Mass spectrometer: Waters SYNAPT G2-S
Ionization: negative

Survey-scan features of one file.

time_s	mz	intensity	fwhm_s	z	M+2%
115	664.831	8.9e2	47	-	-
115	290.893	7.9e2	24	-	-
115	375.877	5.6e2	31	-	-
115	357.874	5.3e2	6	-	-
115	337.872	4.1e2	10	-	-
116	536.840	8.7e2	64	-	-
116	604.827	8.6e2	26	-	-
116	748.784	6.4e2	28	-	-
116	358.935	6.3e2	98	-	-
116	150.938	5.7e2	91	-	-
116	426.863	4.4e2	10	-	-
117	286.970	4.9e2	14	-	-
117	182.956	4.8e2	6	-	-
117	388.911	4.7e2	36	-	-
117	399.834	4.6e2	20	-	-
118	578.867	9.0e2	96	-	-
118	670.848	6.2e2	40	-	-
118	583.883	5.3e2	15	-	-
118	490.803	5.2e2	56	-	-
118	728.792	4.8e2	16	-	-
118	332.922	4.4e2	12	-	-
119	428.899	1.7e3	227	-	-
119	244.887	1.5e3	64	-	-
119	565.805	7.4e2	117	-	-
119	436.855	6.0e2	58	-	-
119	838.753	5.9e2	6	-	-
119	379.854	5.1e2	31	-	-
119	678.795	4.6e2	12	-	-
119	504.864	4.6e2	8	-	-
119	248.909	4.3e2	22	-	-
120	786.838	7.2e2	42	-	-
120	718.751	4.7e2	25	-	-
121	666.837	5.8e2	10	-	-
121	706.812	5.2e2	6	-	-
121	595.803	4.9e2	7	-	-
121	417.035	4.8e2	12	-	-
121	564.934	4.5e2	12	-	-
121	732.819	4.4e2	18	-	-
121	672.858	4.3e2	7	-	-
123	176.930	5.5e2	17	-	-
123	784.793	5.3e2	15	-	-
123	261.029	5.2e2	13	-	-
123	433.873	4.6e2	8	-	-
123	423.812	4.2e2	18	-	-
124	722.828	1.1e3	115	-	-
124	680.798	7.8e2	78	-	-
124	291.885	7.5e2	9	-	-
124	524.846	6.2e2	15	-	-
124	376.085	5.7e2	19	-	-
124	134.866	5.0e2	19	-	-
124	874.758	4.8e2	11	-	-
124	638.825	4.6e2	12	-	-
124	687.813	4.1e2	12	-	-
125	559.789	6.8e2	51	-	-
125	806.785	5.9e2	63	-	-
125	812.767	5.3e2	7	-	-
125	245.876	5.1e2	8	-	-
125	744.810	4.3e2	6	-	-
125	371.834	4.3e2	9	-	-
126	716.809	7.4e2	51	-	-
126	244.880	7.3e2	26	-	-
126	478.845	6.5e2	108	-	-
126	436.878	5.0e2	31	-	-
127	390.892	1.4e3	62	-	-
127	167.918	8.6e2	44	-	-
127	754.804	7.2e2	21	-	-
127	770.769	7.1e2	38	-	-
127	646.854	5.0e2	15	-	-
127	180.924	4.9e2	11	-	-
127	733.754	4.8e2	12	-	-
127	650.765	4.7e2	11	-	-
128	526.866	1.2e3	80	-	-
128	790.815	8.3e2	50	-	-
128	716.749	5.3e2	14	-	-
129	728.844	8.5e2	16	-	-
129	515.895	6.8e2	140	-	-
129	820.780	4.7e2	26	-	-
129	548.855	4.4e2	17	-	-
129	784.735	4.4e2	11	-	-
129	632.849	4.3e2	14	-	-
129	656.812	4.3e2	8	-	-
129	314.926	4.2e2	12	-	-
130	512.852	1.5e3	168	-	-
130	254.927	1.2e3	106	-	-
130	211.908	1.1e3	59	-	-
130	308.897	8.2e2	20	-	-
130	335.891	7.3e2	102	-	-
130	427.857	5.1e2	11	-	-
130	590.828	4.6e2	14	-	-
130	694.773	4.6e2	8	-	-
130	480.869	4.3e2	14	-	-
130	672.782	4.0e2	10	-	-
131	724.869	1.3e3	139	-	-
131	496.886	1.1e3	64	-	-
131	316.887	9.3e2	91	-	-
131	702.788	7.1e2	11	-	-
131	633.792	6.5e2	93	-	-
131	686.804	5.2e2	9	-	-
131	182.955	4.7e2	15	-	-
131	647.757	4.5e2	21	-	-
